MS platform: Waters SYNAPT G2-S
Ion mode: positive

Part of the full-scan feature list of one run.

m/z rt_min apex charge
836.763 0.39 3.1e2 -
437.236 0.45 4.1e2 -
731.123 0.53 7.4e2 -
652.408 0.53 4.0e2 -
262.981 0.53 3.9e2 -
454.211 0.59 4.8e2 -
760.567 0.59 4.7e2 -
318.277 0.59 3.4e2 -
843.693 0.64 9.8e2 -
413.261 0.64 8.5e2 -
781.160 0.64 7.7e2 -
839.627 0.64 5.3e2 -
468.580 0.64 5.2e2 -
470.578 0.64 5.1e2 -
237.080 0.64 4.7e2 -
842.667 0.73 8.7e2 -
416.039 0.73 5.7e2 -
294.930 0.73 5.4e2 -
220.169 0.73 4.4e2 -
207.186 0.73 3.6e2 -
658.515 0.73 3.4e2 -
465.342 0.78 8.7e2 -
745.540 0.78 6.5e2 -
614.172 0.78 6.1e2 -
437.203 0.78 6.0e2 -
365.277 0.78 5.9e2 -
816.638 0.78 5.8e2 -
320.295 0.78 5.4e2 -
417.033 0.78 4.7e2 -
649.434 0.78 4.3e2 -
760.580 0.78 3.8e2 -
837.619 0.78 3.5e2 -
250.193 0.78 2.8e2 -
817.665 0.87 1.6e3 1
282.052 0.87 1.3e3 -
831.680 0.87 1.2e3 1
733.537 0.87 4.6e2 -
459.308 0.87 3.6e2 -
764.211 0.87 3.5e2 -
719.523 0.87 2.9e2 -
439.195 0.92 8.3e2 -
343.296 0.92 6.7e2 -
759.563 0.92 6.1e2 -
380.295 0.92 5.7e2 -
401.259 0.92 5.2e2 -
567.325 0.92 5.1e2 -
278.106 0.92 4.8e2 -
349.328 0.92 4.8e2 -
136.063 0.92 3.9e2 -
236.165 0.92 3.5e2 -
368.425 1.01 1.3e3 -
402.359 1.06 1.0e3 -
847.701 1.06 4.3e2 -
472.353 1.12 8.3e2 -
267.210 1.27 6.4e3 -
145.101 1.27 6.3e3 -
133.065 1.27 3.3e3 -
221.082 1.35 3.0e3 -
699.407 1.41 7.1e3 -
311.236 1.41 4.9e3 -
459.273 1.41 4.5e3 -
302.268 1.49 2.2e3 -
537.299 1.62 6.2e3 -
268.144 1.62 3.5e3 -
825.548 1.77 4.9e3 -
438.238 1.85 3.9e3 -
737.451 2.06 2.8e3 -
363.217 2.12 6.7e3 -
799.531 2.12 5.0e3 -
450.267 2.12 3.7e3 -
126.022 2.12 3.5e3 -
770.509 2.12 3.3e3 -
768.491 2.12 2.6e3 -
468.360 2.12 2.3e3 -
345.204 2.12 1.9e3 -
574.219 2.20 7.0e3 -
536.264 2.20 6.6e3 -
335.236 2.20 4.4e3 -
517.331 2.20 2.8e3 -
344.227 2.20 2.2e3 -
701.411 2.20 1.5e3 -
249.134 2.20 1.3e3 -
547.331 2.26 6.5e3 -
569.313 2.26 6.4e3 1
605.384 2.26 3.0e3 -
561.358 2.26 2.7e3 -
233.079 2.26 2.5e3 -
563.264 2.26 2.5e3 -
607.388 2.26 2.5e3 -
343.196 2.26 2.0e3 -
387.251 2.26 1.5e3 -
154.050 2.26 1.3e3 -
379.143 2.26 1.2e3 -
702.410 2.26 1.2e3 -
167.119 2.26 1.1e3 -
696.436 2.35 6.8e3 1
824.549 2.35 3.7e3 -
217.105 2.35 2.9e3 -
542.425 2.35 2.5e3 -
341.183 2.35 2.2e3 -
333.159 2.35 1.3e3 -
784.487 2.41 4.3e3 -
194.154 2.41 3.8e3 -
431.240 2.41 2.9e3 -
770.490 2.41 2.6e3 -
112.896 2.41 2.3e3 -
828.500 2.41 2.3e3 -
519.292 2.41 1.8e3 -
442.362 2.41 1.3e3 -
284.114 2.49 3.8e3 -
463.287 2.49 3.7e3 -
663.451 2.49 3.4e3 -
722.507 2.49 3.1e3 -
705.130 2.49 3.1e3 -
358.261 2.49 3.0e3 -
122.072 2.49 2.6e3 -
387.213 2.49 2.4e3 -
675.257 2.49 2.1e3 -
103.956 2.49 1.8e3 -
389.229 2.49 1.8e3 -
835.582 2.49 1.6e3 -
508.316 2.49 1.5e3 -
638.307 2.49 1.3e3 -
428.372 2.55 6.9e3 -
596.298 2.55 4.0e3 -
419.260 2.55 3.5e3 -
701.404 2.55 2.9e3 -
634.254 2.55 2.8e3 -
790.542 2.55 2.6e3 -
288.289 2.55 2.3e3 -
618.466 2.55 2.3e3 -
431.276 2.55 2.2e3 -
586.451 2.55 2.2e3 -
579.349 2.55 2.2e3 -
613.181 2.55 2.0e3 -
402.289 2.55 2.0e3 -
485.356 2.55 1.9e3 -
430.242 2.55 1.8e3 -
688.197 2.55 1.6e3 -
706.521 2.55 1.6e3 -
472.342 2.55 1.6e3 -
512.385 2.55 1.6e3 -
347.221 2.55 1.3e3 -
434.235 2.55 1.3e3 -
119.086 2.55 1.2e3 -
139.098 2.61 4.5e3 -
563.353 2.61 4.0e3 -
446.318 2.61 3.2e3 -
475.301 2.61 2.8e3 -
271.939 2.61 2.3e3 -
248.150 2.61 2.2e3 -
475.266 2.61 2.2e3 -
574.441 2.61 2.1e3 -
530.415 2.61 2.0e3 -
491.297 2.61 1.8e3 -
490.343 2.61 1.7e3 -
815.498 2.61 1.7e3 -
316.211 2.61 1.6e3 -
674.502 2.61 1.5e3 -
486.389 2.61 1.4e3 -
803.536 2.61 1.3e3 -
800.545 2.61 1.1e3 -
688.343 2.70 3.9e3 1
465.284 2.70 3.3e3 -
458.471 2.70 3.0e3 1
651.406 2.70 2.8e3 -
706.130 2.70 2.6e3 1
630.477 2.70 2.0e3 -
640.394 2.70 2.0e3 -
327.228 2.70 1.9e3 -
381.158 2.70 1.8e3 -
709.469 2.70 1.6e3 -
644.374 2.76 4.8e3 1
703.571 2.76 2.9e3 -
741.526 2.76 1.8e3 -
836.237 2.76 1.6e3 -
398.325 2.84 4.7e3 -
446.325 2.84 1.8e3 -
621.402 2.84 1.5e3 -
343.295 2.84 1.3e3 -
793.549 2.84 1.3e3 -
209.154 2.90 5.6e3 -
666.140 2.90 4.8e3 1
664.342 2.90 4.5e3 -
372.310 2.90 4.0e3 -
637.315 2.90 3.4e3 -
652.165 2.90 2.9e3 -
593.293 2.90 2.3e3 -
322.212 2.90 2.1e3 -
742.076 2.90 1.8e3 -
740.074 2.90 1.7e3 -
514.309 2.90 1.6e3 -
522.285 2.90 1.5e3 -
241.236 2.90 1.5e3 -
412.185 2.90 1.2e3 -
429.239 2.99 6.5e3 -
227.143 2.99 5.7e3 -
574.350 2.99 5.1e3 -
612.305 2.99 5.1e3 -
518.232 2.99 4.3e3 -
